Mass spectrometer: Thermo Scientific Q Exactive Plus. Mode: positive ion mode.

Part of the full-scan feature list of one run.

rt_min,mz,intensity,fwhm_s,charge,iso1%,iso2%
13.59,89.0597,1.5e6,3,-,-,-
13.59,89.0582,1.3e6,3,-,-,-
13.59,239.1483,1.2e6,5,-,-,-
13.59,85.0999,1.2e6,3,-,-,-
13.59,85.1013,1.1e6,4,-,-,-
13.59,773.5596,6.4e5,5,1,42,-
13.59,387.2835,6.2e5,8,2,56,-
13.59,299.2574,5.2e5,5,-,-,-
13.59,269.2079,5.0e5,3,-,-,-
13.59,487.3226,4.5e5,3,-,-,-
13.60,456.3333,4.2e6,3,2,42,-
13.60,790.5861,3.7e6,6,1,45,12
13.60,195.1221,2.0e6,4,-,-,-
13.60,424.3617,1.9e6,3,-,-,-
13.60,501.3531,1.3e6,6,1,35,-
13.60,380.3353,1.2e6,3,-,-,-
13.60,479.3714,6.7e5,5,1,35,-
13.60,461.3612,5.7e5,5,-,-,-
13.60,795.5407,5.0e5,6,1,57,-
13.61,438.3413,2.1e6,3,1,23,-
13.61,251.2364,1.7e6,3,1,19,-
13.61,272.2577,1.6e6,3,-,-,-
13.61,850.6072,1.3e6,3,1,49,-
13.61,309.2416,1.3e6,3,-,-,-
13.61,425.8073,1.2e6,3,2,36,-
13.61,609.4354,9.3e5,5,2,66,-
13.61,443.3507,9.2e5,5,-,-,-
13.61,436.7986,7.9e5,3,-,-,-
13.61,631.4484,6.4e5,5,2,106,-
13.63,468.3073,1.0e6,3,-,-,-
13.64,444.3309,4.0e6,3,1,26,-
13.64,361.2342,3.7e6,3,1,20,-
13.64,806.5814,3.6e6,3,1,45,12
13.64,412.3078,2.5e6,4,2,43,-
13.64,405.2603,1.9e6,3,1,25,-
13.64,488.3569,1.6e6,3,-,-,-
13.64,227.1274,1.5e6,2,-,-,-
13.64,383.2783,1.3e6,2,-,-,-
13.64,403.7946,1.0e6,3,2,46,-
13.64,394.3157,7.7e5,4,1,25,-
13.64,414.7856,6.5e5,3,2,58,-
13.64,449.2862,5.4e5,2,-,-,-
13.64,121.0645,5.2e5,3,-,-,-
13.65,587.4226,7.1e5,6,2,60,-
13.65,219.1741,6.2e5,3,-,-,-
13.65,830.2268,5.7e5,2,-,-,-
13.65,395.2819,4.4e5,3,-,-,-
13.66,184.9851,8.6e5,20,-,-,-
13.66,565.4096,8.5e5,6,2,59,-
13.66,381.7815,5.2e5,3,-,-,-
13.66,373.2683,5.2e5,3,-,-,-
13.66,767.5109,5.0e5,2,-,-,-
13.68,628.4251,1.9e6,5,1,33,-
13.68,110.5214,8.4e5,16,-,-,-
13.68,644.4566,5.4e5,4,-,-,-
13.68,497.3226,5.3e5,3,-,-,-
13.68,159.9688,4.7e5,20,-,-,-
13.69,543.3963,9.6e5,7,2,61,-
13.69,723.4850,7.5e5,3,-,-,-
13.70,427.3885,2.9e6,4,1,27,-
13.70,600.4302,8.4e5,5,1,28,-
13.70,700.4824,7.1e5,6,1,34,-
13.70,270.2422,6.3e5,3,-,-,-
13.70,449.3703,4.7e5,4,-,-,-
13.70,177.1635,4.4e5,6,-,-,-
13.72,267.2314,2.2e6,4,1,16,-
13.72,679.4587,1.8e6,3,1,33,-
13.72,313.2731,1.6e6,3,-,-,-
13.72,295.2627,1.4e6,3,-,-,-
13.72,657.4768,1.1e6,3,1,42,-
13.72,521.3831,1.1e6,7,2,54,-
13.72,594.4124,4.8e5,5,2,50,-
13.74,635.4324,2.9e6,3,1,35,-
13.74,613.4506,2.3e6,3,1,36,-
13.74,499.3709,1.4e6,6,2,57,-
13.74,572.3992,6.0e5,5,2,54,-
13.76,279.1585,3.3e6,4,1,21,-
13.76,149.0230,2.3e6,4,-,-,-
13.76,291.2311,1.9e6,3,-,-,-
13.76,387.2928,1.6e6,6,-,-,-
13.76,249.2209,1.5e6,6,1,21,-
13.76,716.5133,1.4e6,7,1,40,-
13.76,231.2104,1.3e6,6,1,21,-
13.76,477.3570,1.3e6,6,2,50,-
13.76,788.5705,9.9e5,6,1,41,-
13.76,423.1817,6.7e5,3,-,-,-
13.76,550.3854,6.6e5,5,2,55,-
13.76,135.1165,5.9e5,6,-,-,-
13.76,500.8610,5.2e5,3,-,-,-
13.77,478.3462,1.4e6,4,2,59,-
13.77,349.2341,1.2e6,3,-,-,-
13.77,319.2236,8.1e5,6,-,-,-
13.77,205.0855,4.7e5,3,-,-,-
13.78,786.2001,3.1e6,2,1,50,-
13.78,214.2159,3.0e6,4,-,-,-
13.78,791.1556,1.2e6,2,1,53,-
13.78,228.2317,8.4e5,3,-,-,-
13.78,528.3724,6.4e5,4,2,71,-
13.78,862.6069,4.8e5,8,1,51,-
13.80,456.3335,2.7e6,3,2,61,-
